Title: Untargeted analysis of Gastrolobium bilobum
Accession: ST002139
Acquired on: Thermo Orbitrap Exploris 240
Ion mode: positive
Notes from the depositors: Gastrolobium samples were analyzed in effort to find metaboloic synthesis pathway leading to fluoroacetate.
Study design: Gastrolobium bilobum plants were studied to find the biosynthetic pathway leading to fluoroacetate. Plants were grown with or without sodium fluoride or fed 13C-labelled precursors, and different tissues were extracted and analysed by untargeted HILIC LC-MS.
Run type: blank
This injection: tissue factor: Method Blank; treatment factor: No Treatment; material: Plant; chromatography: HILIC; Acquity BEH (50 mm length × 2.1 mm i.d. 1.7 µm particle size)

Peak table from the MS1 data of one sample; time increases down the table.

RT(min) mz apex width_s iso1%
3.36 94.0525 1.8e5 1 -
3.36 105.0422 6.7e4 29 -
3.37 88.0756 9.9e5 1 -
3.37 102.1276 4.1e5 12 -
3.37 56.0495 1.6e6 1 -
3.37 60.0444 1.3e6 1 -
3.37 79.0291 3.8e5 2 -
3.37 69.0447 3.6e5 2 -
3.37 108.0681 2.6e5 1 -
3.38 124.0868 3.8e5 2 -
3.38 88.1120 3.9e5 2 -
3.38 55.0416 8.7e5 2 -
3.38 226.9515 1.9e5 19 -
3.38 90.9766 1.1e5 3 -
3.39 56.0495 1.5e6 1 -
3.39 108.0681 2.8e5 1 -
3.39 94.0525 1.9e5 2 -
3.39 67.0416 2.1e6 2 -
3.39 88.1120 3.9e5 1 -
3.39 158.9640 1.5e5 19 -
3.39 74.0964 2.2e6 1 -
3.40 88.0756 9.2e5 0 -
3.40 67.0417 2.2e6 1 -
3.40 144.9821 6.9e5 1 -
3.40 118.0862 6.1e5 8 -
3.40 79.0291 3.9e5 1 -
3.40 108.0681 2.9e5 1 -
3.40 107.9667 1.5e5 2 -
3.40 56.0495 1.6e6 1 -
3.40 80.0370 1.3e6 1 -
3.40 120.1018 1.2e5 1 -
3.40 84.0807 1.1e5 7 -
3.40 97.0759 6.0e4 11 -
3.41 90.9766 1.1e5 10 -
3.41 60.0444 1.3e6 3 -
3.41 55.0416 9.3e5 1 -
3.41 69.0447 3.1e5 2 -
3.41 108.0681 2.6e5 0 -
3.41 94.0525 2.2e5 2 -
3.41 107.9667 1.7e5 1 -
3.41 243.9416 1.0e5 17 -
3.41 64.0158 1.1e6 1 -
3.41 133.0793 8.3e4 11 -
3.42 124.0868 3.8e5 2 -
3.42 120.1018 1.2e5 4 -
3.42 216.9227 8.8e4 11 -
3.42 55.0372 6.0e5 1 -
3.42 60.0641 2.8e5 1 -
3.42 88.1120 4.0e5 2 -
3.42 108.0681 3.0e5 1 -
3.42 116.1433 1.0e5 14 -
3.42 87.0916 5.5e4 13 -
3.43 56.0495 1.7e6 2 -
3.43 79.0291 4.3e5 2 -
3.43 88.0756 9.9e5 4 -
3.43 55.0372 6.5e5 2 2
3.43 102.1276 3.2e5 2 -
3.43 184.1080 4.0e4 11 -
3.44 94.0525 2.1e5 2 -
3.44 55.0416 1.0e6 1 -
3.44 69.0447 3.0e5 2 -
3.44 82.0525 6.4e5 2 -
3.44 82.0481 3.5e5 1 -
3.44 107.9667 2.0e5 2 -
3.44 84.0807 1.3e5 2 -
3.44 125.0902 3.8e4 4 -
3.45 82.0526 5.0e5 1 -
3.45 64.0158 1.1e6 1 -
3.45 60.0444 1.4e6 3 -
3.45 55.0416 1.1e6 2 -
3.46 79.0291 4.7e5 2 -
3.46 108.0681 3.6e5 2 -
3.46 97.0396 2.1e5 5 -
3.46 107.9667 2.1e5 1 -
3.46 64.0158 1.0e6 1 -
3.46 144.9821 6.6e5 2 -
3.46 88.1120 3.8e5 4 -
3.46 124.0872 3.7e5 1 -
3.47 66.0339 4.4e5 1 -
3.47 94.0525 2.3e5 1 -
3.47 108.0681 3.5e5 1 -
3.47 102.1276 3.5e5 4 -
3.47 60.0444 1.6e6 1 -
3.47 55.0372 7.1e5 1 -
3.47 79.0290 4.2e5 1 -
3.47 69.0447 2.6e5 1 -
3.47 107.9667 2.3e5 1 -
3.48 64.0158 1.1e6 1 -
3.48 88.0756 9.4e5 2 -
3.48 124.0868 4.0e5 15 -
3.48 74.0964 2.0e6 0 -
3.48 60.0444 1.7e6 1 -
3.48 82.0525 7.7e5 2 -
3.48 79.0290 4.9e5 0 -
3.48 94.0525 2.3e5 1 -
3.48 120.1018 9.2e4 5 -
3.48 56.0495 1.7e6 2 -
3.49 64.0158 9.8e5 1 -
3.49 69.0447 2.3e5 1 -
3.49 144.9821 6.6e5 1 -
3.49 83.0616 4.4e4 8 -
3.49 56.0495 1.8e6 3 -
3.49 80.0369 1.7e6 6 -
3.49 55.0416 1.1e6 2 -
3.49 82.0525 8.3e5 1 -
3.49 94.0525 2.6e5 1 -
3.49 107.9667 2.5e5 1 -
3.49 108.0681 4.2e5 2 -
3.49 84.0807 2.3e5 3 -
3.49 165.9254 7.3e4 10 -
3.50 74.0964 2.1e6 1 -
3.50 64.0157 1.0e6 1 -
3.50 88.1120 3.5e5 2 -
3.50 175.9541 8.4e4 15 -
3.50 80.0370 1.4e6 1 -
3.50 69.0447 2.1e5 1 -
3.50 250.9030 5.5e4 8 -
3.51 82.0525 7.4e5 1 -
3.51 79.0291 4.9e5 2 -
3.51 84.0807 2.9e5 1 -
3.51 68.0450 1.3e5 15 -
3.51 102.1276 2.9e5 1 -
3.52 88.0756 9.7e5 2 -
3.52 82.0525 8.2e5 1 -
3.52 102.1276 3.3e5 1 -
3.52 74.0964 1.9e6 2 -
3.52 144.9821 6.6e5 5 -
3.52 107.9667 2.6e5 2 -
3.52 69.0447 2.3e5 2 -
3.52 96.0636 1.3e5 12 -
3.52 192.9443 1.3e5 10 -
3.53 82.0525 9.0e5 1 -
3.53 64.0158 8.5e5 1 -
3.53 80.0369 1.7e6 1 6
3.53 55.0416 1.2e6 2 -
3.53 108.0681 4.3e5 2 -
3.53 277.9219 3.9e4 6 -
3.54 64.0158 8.8e5 1 -
3.54 88.1120 3.1e5 1 -
3.54 102.1276 2.7e5 1 -
3.54 100.1121 1.3e6 1 -
3.54 107.9667 2.4e5 2 -
3.55 66.0339 5.4e5 1 -
3.55 82.0481 4.7e5 1 -
3.55 88.1120 2.5e5 1 -
3.55 53.0260 1.3e5 20 -
3.55 166.0939 5.9e4 1 -
3.55 166.0878 3.8e4 2 -
3.55 74.0964 1.8e6 1 -
3.55 88.0756 9.4e5 2 -
3.55 64.0158 8.2e5 1 -
3.55 61.0396 1.5e5 3 -
3.56 55.0416 1.2e6 2 -
3.56 102.1276 2.5e5 2 -
3.56 84.0807 6.8e5 3 -
3.56 79.0291 6.0e5 3 -
3.56 88.1120 2.0e5 1 9
3.56 123.0790 1.4e5 8 -
3.56 64.0158 7.9e5 2 -
3.56 113.1072 4.6e4 3 -
3.57 74.0964 1.6e6 2 -
3.57 84.0807 6.1e5 2 -
3.57 94.0526 3.0e5 1 -
3.57 88.1120 2.0e5 3 -
3.58 82.0526 7.4e5 1 -
3.58 107.9667 1.9e5 1 -
3.58 72.0444 4.4e4 13 -
3.58 56.0495 2.1e6 2 -
3.58 82.0525 1.0e6 1 -
3.58 94.0525 3.3e5 1 -
3.59 88.0756 8.5e5 1 -
3.59 102.1276 2.2e5 2 -
3.59 83.0604 2.0e6 1 -
3.59 56.0495 2.0e6 1 -
3.59 74.0964 1.5e6 1 -
3.59 88.0757 8.3e5 1 -
3.59 64.0158 7.2e5 0 -
3.59 108.0683 4.6e5 1 -
3.60 60.0444 2.0e6 1 -
3.60 82.0525 9.5e5 1 -
3.60 79.0291 6.8e5 2 -
3.60 94.0525 3.3e5 2 -
3.60 58.0651 5.0e4 9 -
3.60 55.0416 1.3e6 3 -
3.60 68.0495 1.8e5 14 -
3.60 88.0756 8.5e5 1 -
3.60 133.0793 8.6e4 5 -
3.61 56.0495 2.0e6 1 -
3.61 66.0338 6.4e5 5 -
3.61 79.0291 6.5e5 1 -
3.61 166.1065 4.2e4 4 -
3.61 102.1276 1.9e5 2 -
3.62 82.0526 9.5e5 1 -
3.62 79.0291 6.5e5 1 -
3.62 64.0158 6.5e5 4 -
3.62 52.0181 7.1e4 14 -
3.62 56.0495 2.1e6 1 -
3.62 82.0525 1.2e6 1 -
3.62 88.0756 8.5e5 1 -
3.63 144.9821 6.8e5 1 -
3.63 84.0807 4.1e5 2 -
3.63 56.0495 1.9e6 1 -
3.63 66.0339 5.1e5 1 -
3.64 82.0525 9.6e5 1 -
3.64 56.0495 2.0e6 1 -
3.64 102.1276 2.1e5 2 -
3.64 88.0756 8.7e5 1 -
3.65 80.0369 1.8e6 1 -
3.65 55.0416 1.4e6 2 -
3.65 79.0291 7.1e5 1 -
3.65 146.9803 4.2e5 1 -
3.65 166.0879 5.0e4 8 -
3.65 56.0495 2.1e6 1 -
3.65 74.0964 1.4e6 1 -
3.65 108.0681 6.3e5 6 -
3.65 94.0525 3.7e5 4 -
3.65 68.0450 1.7e5 12 -
3.65 88.0756 8.8e5 2 -
3.65 84.0807 3.5e5 1 -
3.66 53.0260 1.5e5 6 -
3.66 55.0416 1.3e6 1 -
3.66 84.0807 3.8e5 1 -
3.67 60.0444 2.0e6 2 -
3.67 144.9821 8.9e5 2 -
3.67 79.0291 7.4e5 4 -
3.67 82.0481 5.7e5 2 -
3.67 97.0396 2.8e5 8 6
3.68 88.0756 8.8e5 1 -
3.68 94.0525 3.6e5 1 -
3.68 64.0158 6.3e5 2 -
3.68 60.0444 1.9e6 1 -
3.68 144.9821 1.0e6 1 -
3.69 55.0416 1.3e6 1 -
3.69 82.0526 1.2e6 1 -
3.69 55.0373 1.0e6 1 -
3.69 95.0562 4.5e4 9 -
3.69 60.0444 1.8e6 1 -
3.69 64.0158 6.2e5 1 -
3.70 74.0965 1.5e6 1 -
3.70 64.0158 5.5e5 1 -
3.70 55.0416 1.3e6 1 -
3.71 56.0495 2.2e6 1 -
3.71 82.0525 1.1e6 1 -
3.72 88.0756 8.8e5 1 -
3.72 61.0396 1.9e5 9 -
3.72 166.1082 4.8e4 1 -
3.72 103.9555 5.3e4 3 -
3.72 84.0807 3.8e5 2 -
3.73 56.0495 2.2e6 2 -
3.73 144.9821 1.3e6 2 -
3.73 146.9803 6.4e5 5 -
3.73 55.0416 1.4e6 2 -
3.73 82.0525 1.3e6 1 -
3.73 108.0681 6.3e5 3 -
3.73 94.0525 3.7e5 3 -
3.73 64.0158 6.2e5 2 -
3.74 60.0444 1.8e6 1 -
3.74 144.9821 1.4e6 1 -
3.74 125.0709 9.9e4 11 -
3.74 66.0338 6.5e5 3 -
3.74 68.0450 1.7e5 3 -
3.74 116.1433 6.7e4 7 -
3.74 82.0525 1.2e6 1 -
3.74 94.0525 3.6e5 2 -
3.74 146.9803 7.2e5 1 -
3.74 102.1276 2.2e5 5 -
3.75 61.0396 1.8e5 1 -
3.75 88.0757 9.0e5 1 -
3.75 84.0807 3.6e5 3 -
3.75 82.0525 1.2e6 2 -
3.75 64.0158 5.9e5 1 -
3.75 55.0416 1.3e6 1 -
3.76 60.0444 1.8e6 1 -
3.76 61.0396 1.7e5 1 -
3.76 64.0158 5.7e5 1 -
3.76 56.0495 2.2e6 3 -
3.76 55.0416 1.3e6 0 -
3.76 79.0291 7.3e5 1 -
3.77 82.0526 1.1e6 1 -
3.77 144.9821 1.5e6 2 -
3.78 82.0481 5.8e5 1 -
3.78 94.0525 3.8e5 1 -
3.78 88.1120 1.9e5 11 -
3.78 60.0444 1.7e6 1 -
3.78 166.0876 4.7e4 1 -
3.79 88.0757 7.7e5 1 -
3.79 102.1276 2.7e5 3 -
